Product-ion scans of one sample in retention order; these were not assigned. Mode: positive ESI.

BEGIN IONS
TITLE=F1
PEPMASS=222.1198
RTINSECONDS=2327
100.9321 22
102.9419 15
102.9945 33
103.0529 100
107.0482 56
114.9544 19
118.0382 31
118.0697 16
119.0059 24
119.0441 17
120.0783 22
121.0895 23
146.0946 17
151.0524 19
END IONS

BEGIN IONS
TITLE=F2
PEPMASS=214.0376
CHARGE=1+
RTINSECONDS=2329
100.9491 42
100.9857 18
105.0680 48
107.9013 25
107.9292 32
114.9432 28
116.0665 23
117.9012 20
122.9332 45
130.9348 33
131.9285 100
134.9491 47
140.9472 41
172.0402 25
END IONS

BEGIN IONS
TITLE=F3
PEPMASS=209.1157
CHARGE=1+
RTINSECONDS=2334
100.9287 30
101.9492 46
102.9970 86
105.0271 49
105.0429 38
108.0542 59
121.9439 31
125.0690 33
127.0599 47
130.9014 78
155.0583 100
155.0773 51
157.0723 32
183.0846 62
END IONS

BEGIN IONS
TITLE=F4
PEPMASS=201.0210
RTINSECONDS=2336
100.9306 95
100.9714 24
101.9431 54
105.0631 29
105.0796 28
115.0434 32
118.0520 65
118.0814 28
119.0810 23
121.0912 100
121.1240 28
122.9555 49
126.9265 27
129.0431 30
END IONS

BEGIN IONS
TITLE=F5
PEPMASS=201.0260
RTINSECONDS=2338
100.9321 100
100.9619 28
113.0104 25
116.9717 81
118.9863 65
119.0149 26
120.0532 30
128.0440 49
128.0699 30
138.9502 39
145.0875 36
165.9736 24
185.0869 44
193.0522 73
END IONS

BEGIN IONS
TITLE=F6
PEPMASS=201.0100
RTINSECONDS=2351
102.0296 71
110.0512 68
114.9538 22
116.9912 48
118.9159 31
125.1022 42
128.0480 46
129.0623 57
131.0710 100
132.0765 32
145.0452 71
145.0903 21
146.0890 21
154.0930 23
END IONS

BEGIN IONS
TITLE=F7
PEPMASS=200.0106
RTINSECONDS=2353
100.8933 28
100.9270 77
108.0429 88
110.0476 36
113.9601 100
116.9717 36
116.9909 49
117.0535 34
118.9170 48
118.9469 31
121.0899 47
128.0645 81
144.0663 31
155.0622 49
END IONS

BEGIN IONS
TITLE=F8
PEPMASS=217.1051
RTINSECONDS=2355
100.9638 43
111.8668 43
112.9526 70
112.9842 40
113.9571 72
114.9516 61
114.9852 100
115.0517 47
116.9749 47
118.9212 69
121.0933 37
128.9352 42
131.0725 50
154.9853 47
END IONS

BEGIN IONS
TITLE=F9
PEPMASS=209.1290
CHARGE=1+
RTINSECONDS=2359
102.9929 48
105.0317 95
105.0579 26
107.9045 55
117.0461 46
118.9216 21
121.0064 25
124.0403 28
132.0815 50
134.8872 100
134.9205 28
134.9932 24
165.0399 40
190.8433 23
END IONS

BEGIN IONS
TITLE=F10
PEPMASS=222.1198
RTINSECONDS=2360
102.0419 28
103.0538 100
105.0636 29
107.0528 49
113.0625 26
118.0385 21
119.0511 63
120.0528 41
120.0747 28
121.0894 33
122.0909 22
135.0457 19
137.9621 26
160.1032 42
END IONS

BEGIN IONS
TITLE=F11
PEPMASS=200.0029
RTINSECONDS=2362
102.0368 100
106.0259 40
108.0445 62
112.9597 38
117.0427 30
119.0732 50
120.9533 45
126.0579 38
127.0424 34
138.0603 40
138.9132 72
139.9232 41
153.0375 26
154.0570 65
END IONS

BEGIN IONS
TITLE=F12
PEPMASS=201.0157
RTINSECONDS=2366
100.9312 74
100.9648 54
101.0429 93
101.0805 20
102.0346 87
102.9451 96
102.9662 51
113.9596 53
116.9695 100
117.0501 35
123.0774 21
129.0701 32
158.8275 24
170.0755 49
END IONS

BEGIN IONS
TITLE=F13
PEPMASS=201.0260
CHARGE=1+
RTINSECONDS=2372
100.9396 60
104.0496 47
105.0707 71
105.9559 39
113.9676 58
120.9551 66
124.9281 59
127.0526 63
128.0585 38
128.8724 42
140.9066 56
145.0726 97
158.1028 36
160.1156 100
END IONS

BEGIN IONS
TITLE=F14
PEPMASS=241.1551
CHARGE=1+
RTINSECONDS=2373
100.9320 50
100.9679 16
101.9503 30
104.9576 16
105.0521 29
107.0551 20
110.0954 100
111.0993 20
113.9618 23
114.9740 17
116.9902 20
122.9534 28
126.1332 33
132.9481 18
END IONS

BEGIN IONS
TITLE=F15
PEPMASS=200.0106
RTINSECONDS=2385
100.9317 24
100.9681 29
101.9442 35
116.0441 40
117.0683 28
117.9730 36
119.9827 20
123.0795 34
124.0738 100
132.0779 66
132.9153 30
138.9102 25
156.0832 58
157.0639 69
END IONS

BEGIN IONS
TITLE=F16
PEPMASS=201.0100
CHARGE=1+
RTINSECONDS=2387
100.9390 100
100.9887 22
101.0263 24
103.0428 21
106.0236 22
114.9841 84
117.9750 24
118.0668 77
120.9472 35
120.9764 36
121.9541 21
132.8945 23
151.0508 29
176.0080 21
END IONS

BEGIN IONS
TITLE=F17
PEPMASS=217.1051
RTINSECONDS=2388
101.9416 84
102.9574 51
108.0596 44
112.9643 75
115.0618 47
118.9156 43
118.9956 49
123.0780 100
143.1008 56
145.0879 89
145.1093 63
146.0909 64
160.1169 49
166.9506 57
END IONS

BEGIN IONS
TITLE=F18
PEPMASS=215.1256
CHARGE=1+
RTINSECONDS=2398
104.0611 16
104.9401 19
107.0817 18
112.9713 22
118.0609 17
120.9493 28
121.0002 20
122.9417 41
133.9352 22
138.9130 24
140.0492 44
140.9512 100
160.1108 30
164.8997 18
END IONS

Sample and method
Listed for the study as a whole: rat, mouse
MS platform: 6530 QTOF/MS
Preparation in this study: Plasma samples from orally dosed animals analysed by LC-MS/MS on an Agilent 6530 QTOF.
Time: 2 h
Material: plasma
Dataset: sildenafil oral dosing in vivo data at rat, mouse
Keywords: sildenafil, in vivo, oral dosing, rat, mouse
